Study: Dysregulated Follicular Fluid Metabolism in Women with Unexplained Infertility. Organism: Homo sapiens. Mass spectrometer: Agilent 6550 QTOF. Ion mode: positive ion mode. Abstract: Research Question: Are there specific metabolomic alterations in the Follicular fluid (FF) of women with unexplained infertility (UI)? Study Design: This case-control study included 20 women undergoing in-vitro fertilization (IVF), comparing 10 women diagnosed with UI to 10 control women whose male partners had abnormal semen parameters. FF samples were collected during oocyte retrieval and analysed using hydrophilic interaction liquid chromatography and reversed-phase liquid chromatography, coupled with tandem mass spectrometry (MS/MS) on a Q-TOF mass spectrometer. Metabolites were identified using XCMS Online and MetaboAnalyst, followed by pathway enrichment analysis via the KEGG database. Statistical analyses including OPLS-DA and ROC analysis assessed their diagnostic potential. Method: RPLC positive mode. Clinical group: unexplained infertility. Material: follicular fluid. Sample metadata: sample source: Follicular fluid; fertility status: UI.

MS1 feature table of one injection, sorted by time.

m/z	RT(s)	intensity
570.260	559	7.0e3
576.276	559	6.4e3
560.308	559	6.2e3
592.335	559	4.8e3
441.311	559	4.5e3
492.342	559	4.0e3
255.228	559	3.8e3
287.235	559	3.6e3
566.357	559	3.1e3
485.358	559	2.8e3
631.436	559	2.8e3
541.339	559	2.4e3
779.504	559	2.4e3
572.258	559	2.4e3
371.250	559	2.1e3
277.251	559	2.1e3
372.343	559	2.1e3
371.327	559	2.1e3
443.235	559	2.0e3
408.268	559	1.9e3
379.282	562	1.2e4
441.369	562	1.1e4
339.287	562	1.1e4
232.074	562	8.5e3
381.310	562	8.0e3
357.296	562	6.7e3
395.292	562	6.1e3
485.262	562	5.9e3
464.311	562	5.3e3
311.233	562	5.0e3
692.487	562	4.7e3
352.317	562	4.7e3
596.367	562	4.5e3
602.292	562	4.1e3
580.290	562	3.5e3
596.274	562	3.4e3
346.273	562	3.3e3
675.463	562	2.9e3
384.191	562	2.8e3
302.142	562	2.8e3
289.252	562	2.7e3
177.163	562	2.6e3
271.239	562	2.6e3
653.295	562	2.5e3
253.194	562	2.4e3
279.208	562	2.4e3
273.219	562	2.3e3
658.501	562	2.3e3
111.080	562	2.3e3
207.173	562	2.2e3
215.178	562	2.1e3
201.162	562	2.1e3
840.565	562	2.0e3
312.160	562	1.9e3
554.428	562	1.9e3
391.338	562	1.8e3
789.995	562	1.7e3
303.229	562	1.6e3
423.358	565	1.3e4
483.325	565	1.2e4
794.545	565	1.0e4
771.481	565	9.3e3
247.241	565	7.7e3
351.227	565	7.6e3
250.085	565	7.3e3
504.436	565	5.3e3
736.513	565	4.7e3
414.353	565	3.6e3
297.286	565	3.6e3
594.352	565	3.5e3
251.045	565	3.4e3
299.235	565	3.1e3
455.323	565	3.1e3
405.297	565	2.8e3
204.079	565	2.8e3
465.356	565	2.7e3
195.100	565	2.3e3
295.260	565	2.2e3
463.337	565	2.1e3
327.226	565	2.1e3
465.309	565	2.1e3
257.188	565	1.7e3
494.355	569	1.2e4
407.312	569	9.6e3
238.251	569	7.4e3
442.369	569	6.0e3
529.328	569	6.0e3
379.250	569	5.9e3
429.297	569	5.2e3
452.374	569	5.1e3
288.267	569	4.9e3
254.282	569	4.2e3
375.287	569	3.4e3
425.301	569	3.3e3
285.256	569	3.0e3
411.285	569	2.8e3
395.358	569	2.8e3
353.207	569	2.5e3
542.835	569	2.3e3
321.208	569	2.3e3
139.110	569	2.2e3
394.331	569	2.2e3
667.385	569	2.1e3
412.283	569	2.1e3
405.343	569	2.0e3
301.251	569	1.9e3
623.357	569	1.8e3
129.993	569	1.8e3
419.289	572	6.7e3
815.506	572	5.8e3
303.266	572	4.0e3
600.289	572	3.8e3
348.287	572	3.4e3
328.318	572	3.2e3
780.537	572	3.2e3
459.273	572	3.0e3
582.312	572	2.6e3
719.488	572	2.6e3
415.249	572	2.2e3
411.321	572	2.1e3
476.370	572	2.1e3
300.286	572	2.1e3
642.476	572	2.1e3
345.280	572	1.9e3
598.290	575	9.4e3
838.573	575	6.2e3
358.365	575	5.1e3
608.318	575	3.7e3
427.793	575	3.3e3
590.359	575	3.0e3
370.329	575	1.7e3
598.382	578	1.1e4
564.380	578	1.1e4
837.551	578	9.0e3
466.327	578	6.5e3
409.338	578	3.9e3
351.288	578	2.9e3
393.343	578	2.8e3
791.006	578	2.6e3
393.239	578	2.2e3
428.306	578	2.2e3
318.313	581	1.1e4
805.021	581	1.0e4
568.372	581	9.0e3
535.352	581	5.6e3
281.661	581	5.5e3
859.531	581	3.2e3
371.225	581	3.2e3
834.000	581	3.2e3
377.337	581	2.2e3
898.602	585	1.1e4
534.387	585	9.2e3
881.577	585	5.0e3
882.601	585	3.8e3
797.031	585	3.1e3
599.292	585	3.1e3
563.381	585	3.0e3
456.240	585	2.8e3
903.558	585	2.5e3
628.493	585	1.9e3
357.276	588	1.2e4
411.359	588	1.1e4
532.369	588	9.1e3
355.258	588	6.1e3
402.343	588	5.6e3
449.805	588	5.0e3
471.819	588	4.9e3
350.304	588	3.8e3
427.317	588	3.7e3
808.029	588	3.2e3
332.288	588	2.9e3
291.267	588	2.6e3
325.218	588	2.6e3
926.628	588	2.6e3
365.305	591	9.2e3
460.432	591	8.2e3
942.628	591	6.9e3
280.262	591	6.4e3
484.431	591	5.0e3
498.410	591	4.3e3
235.167	591	3.7e3
486.411	591	3.6e3
293.282	591	3.5e3
431.312	591	3.5e3
386.348	591	3.4e3
400.374	591	3.2e3
309.277	591	3.2e3
430.376	591	3.2e3
433.328	591	2.8e3
463.305	591	2.7e3
430.330	591	2.6e3
323.256	591	2.4e3
325.310	594	1.3e4
336.323	594	1.2e4
486.447	594	1.1e4
512.425	594	1.0e4
576.397	594	8.4e3
535.395	594	7.5e3
700.369	594	6.3e3
947.597	594	5.4e3
